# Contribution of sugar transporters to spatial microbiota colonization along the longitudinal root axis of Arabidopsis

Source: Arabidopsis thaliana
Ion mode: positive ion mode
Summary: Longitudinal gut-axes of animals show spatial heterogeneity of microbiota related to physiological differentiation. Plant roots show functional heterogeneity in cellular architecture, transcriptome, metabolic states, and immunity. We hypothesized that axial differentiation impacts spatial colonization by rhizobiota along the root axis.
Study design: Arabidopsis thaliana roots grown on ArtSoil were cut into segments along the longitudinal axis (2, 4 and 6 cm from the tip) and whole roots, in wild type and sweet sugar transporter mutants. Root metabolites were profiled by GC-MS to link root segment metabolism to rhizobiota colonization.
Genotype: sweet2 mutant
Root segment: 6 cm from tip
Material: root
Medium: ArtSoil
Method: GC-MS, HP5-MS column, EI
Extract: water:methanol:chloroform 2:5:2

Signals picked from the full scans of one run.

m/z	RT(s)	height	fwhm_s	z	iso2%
121.0	683	2.0e3	2	-	-
145.0	683	1.8e3	2	-	-
381.1	683	1.2e3	2	1	-
139.1	683	9.3e3	2	1	22
132.0	683	7.2e3	2	-	-
216.1	683	7.0e3	2	-	-
96.1	683	4.5e3	2	-	-
95.0	683	3.6e3	2	-	-
228.1	683	2.0e3	2	-	-
125.0	683	1.5e3	2	-	-
82.1	683	1.1e3	1	-	-
109.1	683	9.1e3	2	-	-
215.1	683	4.9e3	2	-	-
217.1	683	4.4e3	2	1	-
87.0	683	3.9e3	2	-	-
201.1	683	3.2e3	2	-	-
185.0	683	2.0e3	3	-	-
252.0	683	1.6e3	2	-	-
85.0	683	3.6e3	2	-	-
129.0	683	3.4e3	2	-	-
257.1	683	1.9e3	2	-	-
82.0	683	1.2e3	3	-	-
156.1	683	6.9e3	3	-	-
100.0	683	2.6e3	3	-	-
172.0	683	1.2e3	3	-	-
253.0	684	3.7e3	109	-	-
171.0	684	5.0e3	2	-	-
199.0	684	1.5e3	3	-	-
206.0	684	1.6e3	2	-	-
107.0	687	3.8e3	63	-	-
205.0	687	1.3e3	3	-	-
87.9	687	1.1e3	4	-	-
221.0	687	3.1e3	3	-	-
191.0	688	2.7e3	2	-	-
151.0	688	1.3e3	3	-	-
247.1	688	1.7e3	2	1	29
175.0	688	1.6e3	2	-	-
81.0	688	1.5e3	4	-	-
165.0	688	1.1e3	3	-	-
243.1	688	2.6e3	2	1	-
120.0	688	1.3e3	3	-	-
245.0	689	1.5e3	1	-	-
66.8	690	2.3e3	2	-	-
327.1	690	2.2e3	2	-	-
211.0	690	2.1e3	2	-	-
220.0	691	1.6e3	2	-	-
205.0	692	1.8e3	2	-	-
292.1	692	2.9e3	2	-	-
217.0	692	1.7e3	4	-	-
293.1	692	1.2e3	2	-	-
83.1	692	4.5e3	2	-	-
231.1	692	2.4e3	2	-	-
201.0	692	1.5e3	2	1	21
160.0	692	1.1e3	2	-	-
84.0	692	1.9e3	4	-	-
317.1	692	1.5e3	2	1	-
191.0	693	3.2e3	3	-	-
232.0	693	1.2e3	4	-	-
66.9	695	2.5e3	2	-	-
228.0	695	1.7e3	2	-	-
218.1	696	5.5e3	2	-	-
220.1	696	6.1e3	2	-	-
243.2	696	3.4e3	2	1	-
66.8	697	2.3e3	2	-	-
326.9	697	1.4e3	3	1	-
295.1	697	7.3e3	2	1	18
341.0	697	5.1e3	2	1	24
355.1	697	4.1e3	2	1	24
281.0	697	3.5e3	2	1	24
267.0	697	2.6e3	2	-	-
325.0	697	1.8e3	2	-	-
267.9	697	1.1e3	2	-	-
219.1	698	2.9e3	2	-	-
159.0	699	2.1e3	2	-	-
83.1	699	4.2e3	2	-	-
215.1	699	1.6e3	2	-	-
125.0	699	1.3e3	2	-	-
243.0	700	1.2e3	3	-	-
244.0	701	1.2e3	2	-	-
362.1	701	1.9e3	2	-	-
232.0	701	1.3e3	1	-	-
292.1	701	3.3e3	2	1	19
220.0	701	2.2e3	2	-	-
205.0	702	2.1e3	3	-	-
204.0	702	4.2e3	2	-	-
160.0	702	1.2e3	3	-	-
144.0	703	1.2e3	3	-	-
383.2	704	3.4e3	2	1	15
363.0	704	1.5e3	2	1	-
83.0	704	2.7e3	3	-	-
169.0	704	2.2e3	2	-	-
201.0	704	1.7e3	2	-	-
153.0	704	1.2e3	3	-	-
66.9	705	2.4e3	3	-	-
129.0	705	2.4e3	3	-	-
156.0	705	2.2e3	3	-	-
198.0	706	2.5e3	2	-	-
309.1	706	1.3e3	2	1	-
184.0	707	5.6e3	8	-	-
221.0	707	1.5e3	2	-	-
